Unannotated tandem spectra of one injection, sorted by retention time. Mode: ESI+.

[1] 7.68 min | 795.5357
123.0407 <4> / 123.0791 <2> / 137.0575 <3> / 181.0820 <2> / 195.0971 <2> / 209.0764 <2> / 211.0907 <2> / 223.0891 <2> / 239.0852 <2> / 251.1225 <2> / 253.1035 <2> / 255.1200 <2> / 295.1497 <2> / 329.1589 <1> / 341.1519 <1> / 367.1692 <2> / 383.2006 <1> / 397.1759 <2> / 403.1902 <2> / 415.1866 <1> / 437.2155 <1> / 795.5349 <100>

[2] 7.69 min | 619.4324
123.0404 <1> / 123.0785 <2> / 137.0559 <1> / 181.0804 <1> / 193.0845 <1> / 209.0755 <2> / 255.1179 <1> / 267.1181 <1> / 271.1153 <1> / 295.1436 <1> / 313.1610 <1> / 329.1530 <1> / 351.9561 <1> / 393.9654 <2> / 413.9712 <2> / 415.9666 <1> / 455.9848 <2> / 475.9899 <2> / 477.9853 <3> / 540.0002 <10> / 558.0082 <3> / 619.4321 <100>

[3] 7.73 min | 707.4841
123.0401 <3> / 123.0779 <1> / 137.0560 <2> / 157.0161 <1> / 165.0506 <1> / 177.0856 <1> / 181.0804 <1> / 195.0966 <2> / 197.0766 <2> / 207.0954 <1> / 209.0759 <2> / 211.0925 <1> / 237.1079 <1> / 255.1179 <1> / 267.1169 <1> / 281.1328 <1> / 329.1548 <3> / 365.1876 <1> / 367.1725 <1> / 403.1907 <1> / 705.3639 <2> / 707.4839 <100>

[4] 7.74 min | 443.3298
97.0641 <1> / 109.1010 <1> / 121.0627 <1> / 121.0977 <1> / 123.0411 <2> / 123.0783 <1> / 137.0587 <1> / 137.0935 <1> / 149.1305 <1> / 165.0890 <15> / 166.0906 <2> / 179.0642 <1> / 179.1026 <1> / 191.1031 <1> / 195.0975 <1> / 197.0763 <1> / 209.0777 <1> / 235.1277 <1> / 237.1061 <2> / 237.1429 <1> / 255.1165 <2> / 443.3293 <100>

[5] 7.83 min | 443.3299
95.0843 <1> / 109.0997 <2> / 123.0391 <4> / 123.0791 <4> / 135.1148 <1> / 137.0546 <1> / 137.0944 <3> / 165.0896 <90> / 166.0928 <7> / 179.0654 <4> / 179.1043 <3> / 181.0831 <3> / 193.0819 <1> / 195.0958 <3> / 197.0771 <3> / 209.0770 <2> / 223.0928 <2> / 237.1066 <2> / 255.1168 <2> / 295.1515 <2> / 389.1685 <1> / 443.3304 <100>

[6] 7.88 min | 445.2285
97.0645 <4> / 123.0403 <5> / 159.0169 <4> / 165.0895 <35> / 177.0266 <5> / 179.0670 <23> / 183.0596 <4> / 209.0747 <4> / 231.0361 <5> / 237.1089 <4> / 255.1163 <5> / 259.0320 <29> / 277.0426 <4> / 287.0991 <6> / 315.0935 <28> / 333.1044 <13> / 334.1078 <4> / 343.1594 <8> / 389.1662 <28> / 390.1719 <7> / 443.3303 <100> / 445.2270 <73>

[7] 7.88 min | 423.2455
109.1026 <2> / 123.0409 <3> / 123.0789 <3> / 134.9823 <15> / 152.9941 <31> / 162.9770 <32> / 165.0886 <2> / 180.9878 <100> / 181.0814 <2> / 181.9920 <5> / 193.0833 <2> / 195.0976 <2> / 198.9996 <8> / 209.0762 <3> / 223.0921 <2> / 237.0480 <3> / 237.1063 <2> / 255.0616 <2> / 293.1364 <2> / 311.1223 <2> / 365.1903 <6> / 421.2159 <3>

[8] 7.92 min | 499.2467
97.0643 <45> / 109.1004 <38> / 123.0412 <90> / 123.0788 <63> / 125.0191 <38> / 137.0950 <46> / 179.0655 <50> / 181.0827 <64> / 183.0615 <38> / 193.0811 <64> / 195.0975 <62> / 197.0766 <55> / 209.0774 <35> / 221.1170 <38> / 237.1083 <100> / 251.1259 <48> / 253.1011 <49> / 253.1411 <38> / 255.1147 <68> / 281.1291 <36> / 295.1509 <60> / 309.1624 <36>

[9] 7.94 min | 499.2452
97.0640 <33> / 123.0415 <93> / 123.0795 <47> / 125.0190 <30> / 137.0562 <56> / 165.0496 <34> / 179.1017 <32> / 181.0823 <43> / 195.0978 <49> / 197.0771 <61> / 209.0755 <71> / 221.1124 <37> / 223.0961 <40> / 237.1081 <100> / 251.0804 <35> / 251.1242 <34> / 253.1026 <51> / 267.1181 <34> / 295.1483 <34> / 323.1385 <35> / 369.1840 <32> / 497.2604 <41>

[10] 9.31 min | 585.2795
123.0413 <9> / 137.0571 <7> / 181.0827 <7> / 195.0981 <5> / 197.0777 <7> / 209.0770 <10> / 223.0931 <5> / 237.1101 <5> / 253.1039 <4> / 255.1195 <6> / 267.1208 <8> / 295.1182 <5> / 299.1389 <100> / 300.1407 <20> / 301.1469 <5> / 309.1302 <6> / 311.1475 <6> / 323.1474 <7> / 325.1595 <5> / 329.1555 <10> / 341.1576 <8> / 585.2852 <4>

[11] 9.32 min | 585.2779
123.0410 <17> / 123.0803 <11> / 137.0569 <8> / 165.0525 <5> / 181.0839 <13> / 183.0604 <6> / 193.0831 <7> / 195.0985 <14> / 197.0766 <15> / 209.0781 <15> / 223.0948 <7> / 237.1085 <9> / 255.1205 <10> / 267.1208 <8> / 295.1515 <7> / 299.1386 <100> / 300.1419 <21> / 309.1335 <6> / 313.1577 <6> / 323.1478 <7> / 329.1560 <15> / 341.1549 <9>

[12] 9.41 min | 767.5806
123.0410 <16> / 137.0572 <9> / 181.0841 <8> / 195.0987 <7> / 197.0798 <11> / 209.0783 <7> / 223.0934 <8> / 237.1084 <10> / 239.0876 <8> / 251.1248 <7> / 255.1190 <9> / 311.1500 <6> / 329.1552 <7> / 339.2648 <10> / 357.2782 <100> / 358.2816 <24> / 385.1807 <9> / 387.2033 <6> / 397.1833 <7> / 403.1909 <6> / 765.3842 <6> / 765.4347 <6>

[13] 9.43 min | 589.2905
123.0416 <23> / 123.0788 <14> / 137.0574 <21> / 177.0885 <6> / 181.0839 <19> / 193.0825 <7> / 195.0978 <8> / 197.0772 <13> / 209.0774 <10> / 221.1134 <6> / 237.1085 <9> / 255.1189 <15> / 267.1201 <9> / 295.1513 <7> / 299.1375 <8> / 301.1547 <100> / 302.1577 <20> / 329.1559 <19> / 341.1565 <10> / 587.3002 <11> / 587.4184 <9> / 587.4620 <15>

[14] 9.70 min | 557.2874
123.0413 <100> / 123.0807 <35> / 137.0571 <52> / 139.0725 <32> / 179.1042 <38> / 181.0831 <72> / 183.0621 <31> / 193.0820 <41> / 195.0993 <36> / 197.0770 <43> / 209.0785 <45> / 223.0924 <33> / 237.1107 <74> / 255.1200 <58> / 267.1200 <31> / 295.1148 <29> / 295.1512 <51> / 297.1307 <28> / 311.1495 <33> / 313.1623 <43> / 555.2768 <38> / 557.2875 <38>

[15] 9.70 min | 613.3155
123.0415 <100> / 137.0566 <64> / 181.0842 <82> / 183.0623 <31> / 195.0991 <40> / 197.0780 <69> / 209.0787 <54> / 223.0938 <33> / 235.1304 <32> / 237.1115 <60> / 253.1402 <35> / 255.1202 <47> / 267.1188 <29> / 295.1501 <58> / 309.1282 <32> / 311.1460 <56> / 323.1457 <46> / 329.1557 <56> / 341.1573 <33> / 353.1948 <33> / 611.3025 <35> / 613.3201 <30>

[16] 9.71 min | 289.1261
95.0856 <7> / 97.0610 <11> / 99.0438 <7> / 107.0882 <6> / 109.0654 <6> / 111.0797 <6> / 119.0846 <11> / 121.1015 <9> / 123.0793 <11> / 124.0855 <5> / 125.0624 <5> / 125.0925 <6> / 127.0755 <6> / 131.0020 <5> / 147.1150 <6> / 151.1115 <6> / 157.0379 <6> / 159.1201 <9> / 243.1059 <5> / 287.1145 <11> / 289.1245 <100>

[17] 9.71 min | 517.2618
97.0650 <11> / 123.0421 <45> / 123.0798 <30> / 137.0567 <29> / 139.0732 <14> / 165.0524 <11> / 179.1075 <15> / 181.0825 <27> / 183.0619 <13> / 195.0975 <33> / 197.0790 <29> / 209.0781 <14> / 211.0953 <15> / 223.0931 <13> / 237.1107 <19> / 251.1239 <13> / 255.1196 <37> / 267.1190 <13> / 271.1152 <12> / 311.1438 <14> / 515.4429 <100> / 517.2599 <16>

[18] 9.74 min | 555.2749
109.1011 <32> / 123.0415 <100> / 123.0807 <29> / 137.0567 <42> / 165.0540 <27> / 181.0832 <60> / 193.0836 <27> / 195.1005 <36> / 197.0792 <44> / 209.0781 <54> / 237.1081 <61> / 251.1273 <28> / 253.1014 <27> / 293.1346 <27> / 295.1140 <34> / 295.1508 <43> / 309.1674 <36> / 325.1616 <27> / 329.1562 <29> / 551.6329 <26> / 552.6370 <80> / 553.2969 <33>

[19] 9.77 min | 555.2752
123.0415 <100> / 123.0791 <38> / 137.0568 <56> / 177.0893 <31> / 179.0667 <37> / 179.1036 <27> / 181.0832 <64> / 195.0981 <47> / 197.0784 <37> / 209.0787 <27> / 223.0931 <26> / 237.1086 <51> / 249.1071 <26> / 251.1239 <36> / 253.1040 <37> / 255.1191 <30> / 267.1197 <30> / 295.1163 <34> / 295.1506 <68> / 311.1454 <40> / 552.6326 <72> / 553.2945 <31>

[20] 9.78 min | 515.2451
123.0416 <100> / 123.0795 <49> / 137.0573 <36> / 179.0677 <41> / 179.1047 <28> / 181.0829 <76> / 183.0626 <32> / 195.0984 <72> / 197.0787 <50> / 209.0771 <47> / 211.0937 <34> / 223.0927 <36> / 237.1095 <44> / 251.1244 <33> / 253.1028 <37> / 253.1402 <31> / 255.1198 <78> / 256.2662 <29> / 267.1191 <38> / 283.2652 <35> / 295.1512 <35> / 513.4087 <43>

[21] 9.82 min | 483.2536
109.1004 <41> / 121.0992 <35> / 123.0413 <80> / 123.0802 <69> / 137.0584 <43> / 177.0907 <42> / 179.0686 <47> / 179.1030 <43> / 181.0819 <92> / 183.0632 <39> / 193.0856 <43> / 195.0981 <78> / 197.0775 <48> / 209.0773 <100> / 223.0965 <55> / 235.1293 <64> / 237.1078 <95> / 251.1247 <42> / 295.1519 <51> / 351.1773 <35> / 481.2432 <46> / 483.2522 <61>

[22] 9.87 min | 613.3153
97.0655 <31> / 123.0415 <100> / 137.0577 <33> / 179.1046 <29> / 181.0829 <62> / 183.0615 <34> / 193.0821 <44> / 195.0999 <56> / 197.0799 <29> / 209.0785 <54> / 211.0923 <28> / 237.1111 <44> / 253.1039 <39> / 255.1214 <41> / 295.1526 <55> / 311.1455 <44> / 313.1625 <35> / 325.1653 <27> / 329.1558 <73> / 339.1436 <28> / 341.1592 <34> / 369.1897 <29>

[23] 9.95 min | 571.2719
97.0648 <26> / 123.0413 <100> / 123.0797 <29> / 137.0574 <53> / 169.0867 <23> / 179.0669 <41> / 181.0839 <69> / 183.0598 <29> / 193.0828 <29> / 195.0981 <42> / 197.0787 <64> / 209.0795 <54> / 223.0931 <34> / 237.1078 <56> / 251.1281 <24> / 255.1205 <39> / 267.1215 <46> / 295.1506 <32> / 311.1469 <36> / 313.1631 <26> / 325.1622 <35> / 329.1545 <67>

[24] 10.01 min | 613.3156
123.0414 <100> / 123.0800 <48> / 137.0580 <52> / 179.0672 <36> / 181.0831 <71> / 193.0824 <41> / 195.0996 <60> / 197.0770 <66> / 209.0776 <66> / 223.0949 <40> / 237.1091 <50> / 251.1239 <32> / 255.1198 <64> / 295.1159 <33> / 295.1514 <61> / 309.1302 <41> / 311.1456 <47> / 313.1609 <39> / 323.1460 <34> / 329.1534 <77> / 341.1571 <38> / 611.3022 <35>

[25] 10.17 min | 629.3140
97.0644 <36> / 123.0418 <86> / 123.0797 <35> / 137.0580 <44> / 179.0679 <31> / 181.0831 <62> / 193.0811 <34> / 195.0981 <49> / 197.0781 <82> / 209.0777 <39> / 237.1082 <45> / 253.1033 <33> / 255.1206 <57> / 267.1201 <44> / 295.1507 <29> / 309.1302 <33> / 311.1477 <37> / 313.1617 <33> / 323.1441 <40> / 325.1618 <32> / 329.1563 <100> / 341.1551 <46>

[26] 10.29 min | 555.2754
123.0417 <100> / 123.0800 <63> / 137.0575 <32> / 179.1042 <26> / 181.0829 <60> / 193.0845 <27> / 195.0999 <35> / 197.0779 <46> / 209.0786 <51> / 221.1143 <25> / 235.1295 <27> / 237.1090 <54> / 251.1253 <35> / 255.1200 <24> / 295.1146 <25> / 295.1530 <38> / 311.1430 <27> / 313.1618 <26> / 552.6357 <92> / 553.2615 <23> / 553.2939 <34> / 555.2784 <24>

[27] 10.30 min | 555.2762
123.0415 <100> / 123.0794 <60> / 137.0577 <29> / 179.0669 <33> / 179.1045 <29> / 181.0829 <78> / 183.0625 <32> / 193.0839 <34> / 195.1003 <64> / 197.0786 <41> / 209.0777 <38> / 223.0942 <31> / 237.1095 <60> / 251.1249 <41> / 253.1033 <35> / 255.1191 <40> / 267.1186 <41> / 295.1502 <34> / 311.1444 <37> / 313.1597 <31> / 552.6340 <74> / 553.2866 <31>

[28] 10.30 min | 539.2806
97.0646 <22> / 123.0416 <43> / 123.0796 <46> / 137.0582 <22> / 177.0880 <30> / 179.1040 <24> / 181.0826 <31> / 193.0822 <29> / 195.0986 <43> / 209.0777 <31> / 221.1151 <21> / 235.1305 <37> / 237.1095 <44> / 251.1243 <23> / 253.1063 <25> / 279.1187 <21> / 282.2788 <100> / 293.1370 <32> / 295.1512 <41> / 299.3046 <22> / 307.1519 <20> / 537.2672 <21>

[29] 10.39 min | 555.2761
123.0420 <100> / 123.0799 <43> / 137.0562 <41> / 139.0733 <30> / 179.0668 <36> / 179.1047 <48> / 181.0827 <95> / 183.0621 <41> / 193.0811 <50> / 195.0985 <55> / 197.0784 <62> / 209.0784 <40> / 223.0951 <34> / 235.1309 <37> / 237.1106 <64> / 239.1260 <31> / 251.1262 <36> / 255.1202 <49> / 295.1140 <33> / 295.1504 <65> / 309.1658 <42> / 552.6379 <91>

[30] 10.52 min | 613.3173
97.0653 <36> / 123.0420 <84> / 123.0804 <54> / 137.0570 <56> / 181.0827 <89> / 195.0992 <39> / 197.0777 <38> / 209.0794 <63> / 223.0953 <44> / 237.1069 <57> / 251.1247 <39> / 253.1051 <44> / 255.1205 <55> / 295.1507 <75> / 307.1511 <34> / 309.1339 <34> / 309.1649 <36> / 311.1447 <70> / 313.1632 <42> / 329.1579 <100> / 341.1585 <46> / 369.1877 <38>

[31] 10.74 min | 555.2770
97.0638 <29> / 123.0406 <100> / 123.0803 <61> / 124.0877 <59> / 137.0572 <63> / 137.0964 <28> / 165.0910 <30> / 179.1058 <37> / 181.0828 <67> / 195.0991 <54> / 197.0790 <44> / 209.0767 <38> / 223.0932 <31> / 237.1108 <53> / 251.1219 <35> / 265.1069 <29> / 293.1350 <28> / 295.1156 <36> / 295.1537 <46> / 309.1283 <30> / 552.6363 <84> / 555.2807 <35>

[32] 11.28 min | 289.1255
73.0659 <3> / 79.0539 <4> / 85.0642 <4> / 97.0673 <8> / 101.0600 <5> / 107.0843 <7> / 109.0659 <6> / 109.1014 <4> / 111.0809 <4> / 121.0986 <4> / 123.0785 <20> / 125.0588 <4> / 135.1168 <4> / 137.0957 <5> / 139.1153 <6> / 147.1168 <6> / 149.0970 <4> / 151.1101 <5> / 169.0874 <4> / 212.8786 <4> / 287.1068 <5> / 289.1248 <100>

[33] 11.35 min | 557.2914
95.0844 <21> / 97.0653 <31> / 99.0445 <22> / 109.1002 <22> / 123.0420 <45> / 123.0802 <79> / 124.0859 <100> / 137.0959 <25> / 139.0750 <20> / 169.0851 <25> / 177.0875 <21> / 179.1050 <26> / 181.0844 <52> / 193.0831 <22> / 195.0994 <26> / 197.0772 <27> / 209.0787 <19> / 237.1091 <35> / 239.1228 <22> / 253.1045 <19> / 255.1217 <24> / 555.2788 <34>

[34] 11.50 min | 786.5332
117.0914 <8> / 123.0430 <7> / 123.0798 <7> / 124.0874 <100> / 125.0906 <8> / 137.0573 <9> / 193.0840 <6> / 197.0782 <7> / 209.0772 <8> / 237.1093 <7> / 255.1187 <7> / 369.1913 <6> / 385.1795 <8> / 403.1912 <8> / 495.2662 <34> / 496.2718 <8> / 551.3277 <40> / 552.3310 <22> / 607.3925 <53> / 608.3920 <22> / 663.4554 <39> / 664.4626 <21>

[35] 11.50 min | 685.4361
123.0417 <9> / 123.0810 <10> / 124.0868 <6> / 125.0964 <5> / 137.0576 <6> / 181.0836 <8> / 193.0849 <4> / 195.0987 <8> / 237.1093 <8> / 255.1227 <11> / 295.1555 <4> / 311.1443 <5> / 323.1499 <5> / 325.1639 <4> / 329.1561 <11> / 341.1531 <4> / 369.1836 <4> / 381.1897 <8> / 387.2005 <5> / 683.3482 <4> / 683.4285 <5> / 685.4359 <100>

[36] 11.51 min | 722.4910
123.0419 <5> / 123.0803 <4> / 169.0863 <3> / 209.0767 <4> / 255.1201 <5> / 329.1591 <5> / 439.2032 <15> / 440.2108 <5> / 495.2672 <77> / 496.2709 <23> / 497.2738 <5> / 551.3281 <100> / 552.3320 <35> / 553.3339 <7> / 607.3914 <85> / 608.3964 <30> / 609.3965 <7> / 663.4537 <59> / 664.4585 <28> / 665.4592 <6> / 685.4359 <21> / 686.4385 <8>

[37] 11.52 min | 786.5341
122.0970 <5> / 123.0416 <5> / 124.0868 <100> / 125.0905 <5> / 137.0589 <4> / 181.0833 <5> / 209.0799 <7> / 237.1105 <5> / 255.1204 <6> / 329.1565 <4> / 425.2164 <3> / 439.2011 <6> / 495.2666 <37> / 496.2670 <11> / 551.3291 <44> / 552.3342 <13> / 553.3345 <4> / 607.3907 <38> / 608.3931 <18> / 609.3940 <3> / 663.4539 <32> / 664.4543 <13>

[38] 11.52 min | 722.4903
115.0762 <3> / 123.0421 <5> / 123.0802 <5> / 137.0587 <5> / 209.0796 <3> / 329.1576 <3> / 439.2033 <18> / 440.2094 <4> / 495.2650 <90> / 496.2684 <29> / 497.2692 <6> / 551.3280 <100> / 552.3320 <40> / 553.3353 <9> / 607.3903 <96> / 608.3951 <41> / 609.3975 <7> / 663.4514 <61> / 664.4561 <34> / 665.4567 <6> / 685.4357 <25> / 686.4357 <8>

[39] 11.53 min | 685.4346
115.0759 <3> / 123.0409 <8> / 124.0871 <4> / 137.0576 <5> / 139.0749 <3> / 181.0829 <5> / 195.0993 <5> / 209.0788 <3> / 237.1095 <3> / 255.1219 <5> / 295.1484 <3> / 311.1442 <3> / 313.1625 <3> / 323.1510 <4> / 325.1635 <3> / 329.1581 <8> / 341.1570 <5> / 369.1906 <5> / 381.1901 <4> / 387.1981 <4> / 683.3447 <3> / 685.4360 <100>

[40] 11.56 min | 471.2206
97.0635 <29> / 109.0681 <17> / 109.1011 <23> / 111.0437 <19> / 123.0406 <27> / 123.0792 <51> / 124.0854 <100> / 125.0918 <27> / 137.0595 <27> / 137.0959 <21> / 139.0745 <33> / 165.0908 <19> / 169.0849 <26> / 181.0848 <16> / 195.0989 <21> / 197.0758 <22> / 209.0780 <28> / 237.1087 <18> / 255.1206 <18> / 267.1198 <20> / 281.1372 <20> / 283.1167 <17>

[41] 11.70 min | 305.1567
95.0848 <4> / 97.0653 <7> / 99.0437 <4> / 109.0658 <9> / 116.9894 <3> / 119.0849 <4> / 121.1027 <7> / 123.0797 <9> / 137.0941 <4> / 169.0843 <5> / 175.0797 <3> / 191.0666 <4> / 215.1080 <3> / 247.0936 <4> / 303.1393 <11> / 305.1570 <100>

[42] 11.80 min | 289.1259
95.0859 <10> / 97.0669 <5> / 99.0440 <4> / 107.0862 <5> / 115.0767 <6> / 121.1017 <5> / 123.1192 <4> / 135.0784 <4> / 137.0936 <4> / 147.0803 <4> / 287.1152 <6> / 289.1251 <100>

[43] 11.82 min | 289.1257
81.0707 <4> / 95.0861 <4> / 97.0635 <11> / 98.0743 <4> / 99.0822 <6> / 107.0856 <6> / 109.0632 <6> / 111.0423 <4> / 111.0813 <5> / 115.0747 <4> / 119.0891 <5> / 121.1024 <5> / 123.0793 <11> / 155.1091 <4> / 165.0925 <5> / 233.1147 <5> / 243.1160 <4> / 287.1103 <8> / 289.1257 <100>

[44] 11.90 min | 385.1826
97.0652 <13> / 121.0618 <24> / 121.1043 <15> / 123.0427 <39> / 123.0800 <29> / 124.0849 <13> / 125.0202 <17> / 137.0573 <27> / 139.1115 <10> / 153.0917 <12> / 169.0856 <10> / 181.0849 <22> / 183.0613 <31> / 193.0844 <10> / 195.1001 <16> / 197.0762 <10> / 223.0932 <19> / 237.1131 <25> / 251.1246 <11> / 255.1195 <100> / 383.2045 <13> / 385.1829 <13>

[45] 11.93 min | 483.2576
109.1008 <22> / 123.0417 <59> / 123.0796 <29> / 124.0863 <100> / 137.0566 <23> / 163.0734 <26> / 177.0875 <34> / 181.0838 <35> / 183.0636 <26> / 193.0834 <24> / 195.0987 <41> / 197.0768 <23> / 209.0797 <34> / 221.1129 <23> / 237.1105 <50> / 255.1213 <27> / 267.1261 <22> / 277.1391 <23> / 295.1528 <45> / 351.1719 <22> / 481.2383 <23> / 483.2569 <37>

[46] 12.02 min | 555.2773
123.0419 <100> / 123.0808 <29> / 137.0578 <24> / 177.0863 <22> / 179.1046 <21> / 181.0830 <52> / 193.0824 <30> / 195.0982 <53> / 197.0778 <26> / 209.0781 <31> / 223.0964 <23> / 237.1091 <57> / 251.1219 <28> / 253.1059 <27> / 255.1204 <30> / 267.1198 <34> / 295.1513 <25> / 309.1290 <20> / 309.1659 <25> / 311.1475 <33> / 552.6343 <48> / 553.2946 <24>

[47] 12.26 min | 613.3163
123.0419 <100> / 137.0577 <85> / 177.0887 <30> / 181.0832 <49> / 193.0833 <32> / 195.0980 <45> / 197.0795 <53> / 209.0801 <44> / 223.0936 <31> / 237.1097 <63> / 251.1258 <33> / 253.1027 <33> / 255.1209 <64> / 293.1301 <28> / 295.1499 <40> / 309.1328 <51> / 311.1447 <64> / 313.1626 <52> / 329.1582 <96> / 341.1559 <38> / 611.2979 <30> / 611.3447 <28>

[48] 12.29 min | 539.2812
123.0424 <100> / 137.0566 <45> / 179.0682 <33> / 181.0837 <58> / 193.0826 <42> / 195.1000 <34> / 197.0789 <37> / 209.0786 <43> / 223.0954 <41> / 235.1304 <34> / 237.1087 <74> / 251.1236 <43> / 267.1218 <45> / 277.1410 <30> / 279.1194 <28> / 282.2812 <47> / 295.1509 <65> / 311.1466 <36> / 323.1476 <28> / 537.2607 <49> / 537.3026 <28> / 539.2800 <40>

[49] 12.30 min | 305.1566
123.0773 <4> / 147.0407 <3> / 219.1364 <5> / 247.0947 <9> / 249.1090 <7> / 303.1463 <16> / 305.1574 <100>

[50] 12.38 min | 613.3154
123.0411 <95> / 137.0577 <46> / 179.1056 <32> / 181.0835 <62> / 183.0626 <36> / 195.0983 <47> / 197.0785 <66> / 209.0775 <63> / 223.0934 <30> / 237.1100 <53> / 253.1026 <31> / 255.1196 <52> / 267.1208 <36> / 295.1512 <36> / 311.1456 <59> / 313.1631 <54> / 323.1457 <32> / 329.1577 <100> / 339.1413 <37> / 341.1551 <36> / 351.1748 <30> / 369.1877 <39>

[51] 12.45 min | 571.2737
123.0408 <100> / 137.0569 <40> / 181.0827 <52> / 183.0633 <24> / 193.0835 <25> / 195.0970 <30> / 197.0788 <43> / 209.0786 <41> / 223.0944 <29> / 237.1090 <32> / 251.1245 <27> / 253.1033 <30> / 255.1203 <44> / 267.1218 <34> / 295.1516 <44> / 311.1440 <25> / 313.1607 <32> / 323.1455 <25> / 325.1615 <27> / 329.1594 <46> / 341.1548 <23> / 569.2913 <25>

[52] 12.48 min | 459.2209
121.0624 <18> / 123.0413 <98> / 123.0805 <19> / 137.0574 <49> / 179.0678 <28> / 181.0846 <38> / 183.0625 <52> / 195.0999 <31> / 197.0777 <47> / 209.0791 <34> / 211.0947 <19> / 237.1096 <55> / 251.1251 <18> / 253.1042 <23> / 253.1427 <18> / 255.1209 <100> / 256.1237 <19> / 265.1404 <16> / 269.1375 <48> / 325.1623 <20> / 329.1552 <31> / 457.2422 <31>

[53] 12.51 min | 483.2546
123.0419 <100> / 137.0562 <27> / 177.0885 <39> / 179.0675 <38> / 179.1037 <29> / 181.0840 <65> / 193.0818 <33> / 195.0975 <46> / 197.0800 <48> / 209.0774 <60> / 221.1125 <31> / 223.0930 <52> / 237.1101 <57> / 251.1261 <27> / 253.1020 <26> / 255.1218 <48> / 267.1176 <26> / 277.1409 <34> / 281.1415 <27> / 295.1525 <50> / 481.2644 <28> / 483.2606 <37>

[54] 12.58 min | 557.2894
123.0417 <100> / 137.0570 <41> / 179.0677 <31> / 181.0829 <86> / 193.0826 <35> / 195.0995 <70> / 197.0790 <68> / 209.0779 <52> / 223.0947 <47> / 237.1103 <82> / 251.1245 <36> / 253.1052 <41> / 255.1213 <59> / 267.1211 <37> / 295.1161 <27> / 295.1532 <34> / 311.1457 <43> / 313.1621 <44> / 325.1600 <28> / 329.1567 <51> / 555.2990 <27> / 557.2886 <46>

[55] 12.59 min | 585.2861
123.0410 <86> / 137.0566 <49> / 179.0673 <33> / 181.0839 <66> / 195.1001 <45> / 197.0781 <60> / 209.0771 <72> / 211.0907 <34> / 223.0933 <30> / 237.1097 <44> / 255.1189 <46> / 267.1212 <33> / 279.1177 <31> / 281.1360 <28> / 295.1519 <53> / 311.1465 <58> / 313.1616 <33> / 323.1469 <46> / 325.1629 <30> / 329.1579 <100> / 341.1560 <38> / 585.2884 <34>

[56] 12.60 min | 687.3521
123.0417 <91> / 137.0572 <49> / 179.0667 <39> / 181.0827 <41> / 193.0847 <29> / 195.0999 <43> / 197.0789 <54> / 209.0784 <62> / 211.0915 <38> / 237.1123 <37> / 255.1205 <93> / 267.1208 <36> / 295.1521 <28> / 309.1320 <27> / 311.1466 <33> / 329.1576 <100> / 341.1583 <47> / 369.1865 <45> / 381.1896 <36> / 385.1805 <48> / 387.1989 <50> / 685.4357 <46>

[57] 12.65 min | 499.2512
123.0414 <100> / 137.0571 <45> / 163.0721 <24> / 177.0889 <22> / 179.0656 <31> / 181.0834 <63> / 193.0830 <31> / 195.1005 <24> / 197.0792 <51> / 209.0789 <53> / 223.0945 <33> / 235.1305 <37> / 237.1084 <53> / 249.1109 <24> / 253.1028 <26> / 255.1217 <67> / 267.1207 <23> / 295.1523 <54> / 369.1839 <26> / 497.2341 <24> / 497.2701 <23> / 499.2525 <35>

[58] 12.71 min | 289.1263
111.0805 <4> / 123.0803 <6> / 147.1181 <4> / 243.1205 <3> / 287.1120 <6> / 289.1266 <100>

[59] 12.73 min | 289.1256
203.0994 <4> / 233.1174 <5> / 243.1179 <5> / 287.1128 <7> / 289.1263 <100>

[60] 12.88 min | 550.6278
123.0416 <12> / 137.0575 <9> / 179.0659 <3> / 179.1054 <3> / 181.0827 <4> / 193.0831 <4> / 195.0985 <5> / 197.0786 <7> / 209.0781 <4> / 211.0961 <4> / 237.1091 <7> / 251.1236 <4> / 255.1182 <5> / 267.1185 <3> / 271.1130 <3> / 279.1180 <3> / 293.1362 <3> / 295.1471 <4> / 298.3444 <3> / 309.1332 <3> / 323.1443 <4> / 550.6293 <100>

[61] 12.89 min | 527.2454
123.0408 <100> / 137.0568 <30> / 177.0894 <23> / 179.0673 <27> / 179.1033 <22> / 181.0830 <75> / 183.0621 <24> / 193.0844 <26> / 195.0995 <30> / 197.0777 <36> / 209.0784 <87> / 223.0922 <42> / 235.1313 <28> / 237.1089 <44> / 251.1224 <24> / 255.1174 <28> / 267.1199 <52> / 279.1204 <23> / 281.1351 <24> / 295.1487 <36> / 325.1604 <24> / 525.2952 <26>

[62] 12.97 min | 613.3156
123.0419 <79> / 137.0576 <53> / 165.0499 <34> / 179.0680 <32> / 181.0843 <76> / 193.0842 <39> / 195.0987 <43> / 197.0782 <58> / 209.0782 <48> / 223.0942 <49> / 237.1092 <53> / 251.1269 <31> / 255.1193 <57> / 295.1517 <53> / 309.1296 <32> / 309.1661 <37> / 311.1460 <45> / 313.1606 <34> / 329.1580 <100> / 341.1579 <45> / 611.3087 <44> / 613.3173 <30>

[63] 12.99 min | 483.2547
123.0418 <100> / 137.0574 <35> / 179.0673 <35> / 181.0831 <77> / 193.0830 <40> / 195.0982 <64> / 197.0790 <33> / 209.0778 <67> / 223.0931 <37> / 235.1314 <43> / 237.1111 <80> / 251.1254 <32> / 253.1054 <28> / 253.1397 <38> / 267.1191 <38> / 277.1403 <28> / 293.1328 <28> / 295.1537 <49> / 351.1781 <33> / 481.2403 <41> / 481.2763 <40> / 483.2558 <51>

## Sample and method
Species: Homo sapiens
MS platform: maXis
Extract: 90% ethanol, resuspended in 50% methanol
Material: feces (swab extract)
Method: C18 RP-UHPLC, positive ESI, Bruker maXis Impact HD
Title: feeding study
Keywords: human, fecal, swab wash test
Accession: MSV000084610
